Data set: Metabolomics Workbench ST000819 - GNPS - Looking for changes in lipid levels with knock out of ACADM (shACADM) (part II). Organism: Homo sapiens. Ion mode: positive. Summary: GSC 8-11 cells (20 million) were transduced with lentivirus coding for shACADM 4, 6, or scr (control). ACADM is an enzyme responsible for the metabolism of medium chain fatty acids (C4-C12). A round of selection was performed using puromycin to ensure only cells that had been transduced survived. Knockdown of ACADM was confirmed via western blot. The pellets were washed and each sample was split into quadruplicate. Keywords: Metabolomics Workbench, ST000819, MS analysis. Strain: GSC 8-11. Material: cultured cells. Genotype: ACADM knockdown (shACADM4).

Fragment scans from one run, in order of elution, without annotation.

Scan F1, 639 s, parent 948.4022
{"mz": [611.8768, 612.8872, 613.8883, 642.9122, 642.9332, 643.9337, 644.9402, 645.9356, 948.3952], "intensity": [79, 74, 29, 14, 9, 200, 175, 59, 999]}

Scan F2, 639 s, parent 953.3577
{"mz": [311.2266, 579.5427, 605.5516, 607.5419, 607.5641, 608.5746, 614.8898, 615.9061, 616.9068, 631.5532, 646.9481, 647.9612, 648.9617, 651.5366, 651.5955, 652.5388, 846.5343, 864.5553, 895.7602, 935.8119, 936.8015, 953.3462], "intensity": [10, 10, 43, 10, 43, 17, 21, 30, 10, 14, 14, 38, 32, 42, 11, 28, 22, 13, 18, 18, 21, 999]}

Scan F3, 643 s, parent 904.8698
{"mz": [577.5182, 603.5343, 605.5488, 631.5648, 887.8043], "intensity": [582, 543, 999, 572, 88]}

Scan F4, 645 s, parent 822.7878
{"mz": [523.5059, 535.5049, 537.5239, 549.5209, 551.5392, 563.5368, 577.5512, 805.7629, 822.7813], "intensity": [239, 118, 139, 703, 258, 380, 166, 210, 999]}

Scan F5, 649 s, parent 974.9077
{"mz": [88.1128, 579.5234, 579.5332, 872.7657, 873.7730, 974.9022], "intensity": [93, 32, 31, 145, 514, 999]}

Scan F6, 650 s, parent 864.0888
{"mz": [563.5379, 564.5416, 577.5137, 578.5215, 589.5534, 590.5568, 604.5377, 846.7968], "intensity": [392, 790, 93, 187, 423, 999, 41, 278]}

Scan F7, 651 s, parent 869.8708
{"mz": [579.5330, 580.5365, 581.5394, 582.5422], "intensity": [143, 607, 999, 846]}

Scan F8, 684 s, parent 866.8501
{"mz": [537.5203, 565.5546, 579.5343, 593.5850, 621.6164, 849.8262, 866.8444], "intensity": [46, 218, 315, 999, 225, 135, 828]}

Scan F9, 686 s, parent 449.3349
{"mz": [59.0633, 368.3417, 449.3394], "intensity": [481, 23, 999]}

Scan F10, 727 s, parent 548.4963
{"mz": [107.0492, 149.0595, 163.1115, 167.0695, 419.3519, 475.4138, 531.4061, 531.4786, 548.5038], "intensity": [124, 320, 47, 167, 753, 932, 78, 153, 999]}

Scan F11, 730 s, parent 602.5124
{"mz": [88.1137, 602.5167], "intensity": [424, 999]}

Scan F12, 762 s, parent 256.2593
{"mz": [88.1128, 89.0608, 105.0337, 113.9507, 127.0861, 133.0851, 154.9758, 163.0747, 195.9532, 196.0057, 214.1532, 239.1460, 256.2626], "intensity": [44, 75, 159, 95, 108, 110, 152, 499, 50, 45, 86, 999, 697]}

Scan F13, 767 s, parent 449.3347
{"mz": [59.0635, 449.3392], "intensity": [494, 999]}

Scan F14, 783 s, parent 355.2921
{"mz": [88.1131, 303.3040, 321.3136, 338.3413], "intensity": [47, 53, 107, 999]}

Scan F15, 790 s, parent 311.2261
{"mz": [85.0297, 88.1130, 139.1118, 165.0542, 175.1125, 195.1735, 210.1160, 210.1595, 220.1336, 221.1161, 238.1173, 238.1449, 265.2156, 269.1455, 275.2001, 276.1956, 277.1802, 293.1612, 293.2105, 294.1757, 294.2062, 311.2232], "intensity": [36, 68, 33, 33, 36, 82, 36, 83, 54, 272, 36, 42, 33, 44, 92, 204, 111, 45, 296, 113, 544, 999]}

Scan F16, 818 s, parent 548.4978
{"mz": [107.0495, 149.0598, 163.1113, 167.0696, 419.3521, 475.4147, 531.4069, 531.4778, 548.5048], "intensity": [134, 339, 53, 200, 753, 964, 78, 173, 999]}

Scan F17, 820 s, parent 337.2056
{"mz": [59.0619, 84.0821, 88.1132, 104.9898, 127.0891, 194.0908, 201.0492, 208.1125, 216.9459, 232.9709, 236.1370, 250.2231, 254.1537, 254.9861, 276.9518, 279.0952, 279.1857, 291.1877, 302.1813, 318.9456, 319.1179, 319.2457], "intensity": [578, 146, 389, 158, 196, 148, 246, 139, 341, 250, 430, 244, 723, 200, 482, 999, 193, 197, 134, 155, 138, 172]}

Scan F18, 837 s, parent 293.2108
{"mz": [88.1139, 102.1287, 172.9880, 209.1176, 233.0456, 237.1138, 256.9627, 275.1998, 293.2090], "intensity": [261, 687, 81, 30, 40, 52, 30, 35, 999]}

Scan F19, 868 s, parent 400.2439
{"mz": [88.1129, 102.1282, 271.1525, 383.2322, 383.2787], "intensity": [999, 43, 57, 58, 94]}

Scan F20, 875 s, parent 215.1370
{"mz": [59.0635, 69.9630, 71.9421, 89.0354, 113.9509, 131.0816, 131.9615, 154.9767, 173.0912, 173.1279, 173.9894, 174.0070, 197.1189, 198.1311], "intensity": [41, 94, 55, 62, 999, 143, 186, 908, 50, 323, 42, 100, 90, 126]}

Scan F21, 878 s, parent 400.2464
{"mz": [88.1132, 102.1290, 271.1543, 383.2755, 400.2489], "intensity": [999, 59, 78, 116, 623]}

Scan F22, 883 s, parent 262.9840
{"mz": [86.0979, 132.1385, 262.9812], "intensity": [136, 999, 85]}

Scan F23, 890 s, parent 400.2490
{"mz": [88.1133, 102.1288, 271.1560, 383.2274, 383.2809, 400.2502], "intensity": [999, 47, 77, 56, 115, 650]}

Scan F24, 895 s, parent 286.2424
{"mz": [59.0634, 88.1135, 141.1272, 155.1441, 205.1937, 215.1785, 223.2052, 233.1892, 251.1998, 251.9689, 269.1740, 269.2111, 269.2460, 286.2382], "intensity": [45, 146, 52, 64, 46, 80, 61, 106, 614, 136, 52, 999, 123, 470]}

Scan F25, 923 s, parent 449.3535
{"mz": [59.0636], "intensity": [999]}

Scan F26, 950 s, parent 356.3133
{"mz": [59.0638, 88.1136, 102.1287, 161.0960, 165.0905, 227.1276, 249.1853, 253.1439, 260.9335, 297.1555, 321.2452, 322.3148, 339.1750, 339.2025, 339.2474, 339.2867, 339.3423, 356.3151], "intensity": [41, 999, 217, 45, 43, 151, 106, 72, 50, 43, 43, 57, 45, 108, 74, 69, 737, 860]}

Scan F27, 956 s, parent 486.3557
{"mz": [59.0639, 88.1136, 102.1295, 132.1375, 213.1129, 399.2477, 451.3803, 469.3528, 469.3847, 486.3527], "intensity": [18, 270, 16, 27, 14, 30, 34, 19, 19, 999]}

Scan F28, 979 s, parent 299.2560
{"mz": [59.0642, 88.1139, 96.9512, 102.1282, 130.9376, 153.0118, 156.1029, 180.9773, 187.0008, 198.1117, 212.1381, 217.0799, 238.9420, 243.0636, 245.2249, 246.2265, 263.2341, 264.2378, 281.2471, 282.1747, 282.2486, 282.2787], "intensity": [71, 115, 104, 47, 812, 65, 72, 56, 999, 72, 69, 63, 104, 410, 55, 52, 76, 47, 179, 88, 55, 119]}

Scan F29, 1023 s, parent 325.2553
{"mz": [59.0654, 84.0826, 88.1134, 127.0905, 180.1762, 182.1198, 196.1417, 208.1693, 220.9697, 221.0042, 222.9766, 223.1086, 224.0987, 224.1695, 238.1539, 242.1851, 264.9879, 266.1857, 283.1711, 308.1848, 308.2222, 308.2592], "intensity": [67, 49, 999, 53, 68, 68, 82, 179, 55, 55, 53, 125, 65, 105, 207, 130, 322, 90, 133, 85, 68, 174]}

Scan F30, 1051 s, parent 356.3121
{"mz": [59.0642, 88.1135, 102.1287, 161.0950, 227.1286, 233.1497, 242.9245, 249.1841, 253.1467, 260.9372, 296.0045, 297.1528, 321.1746, 321.2449, 321.2777, 338.3080, 339.2028, 339.2500, 339.2878, 339.3441, 356.3172], "intensity": [41, 999, 220, 47, 139, 50, 41, 95, 63, 50, 54, 47, 51, 42, 74, 48, 175, 77, 77, 617, 699]}
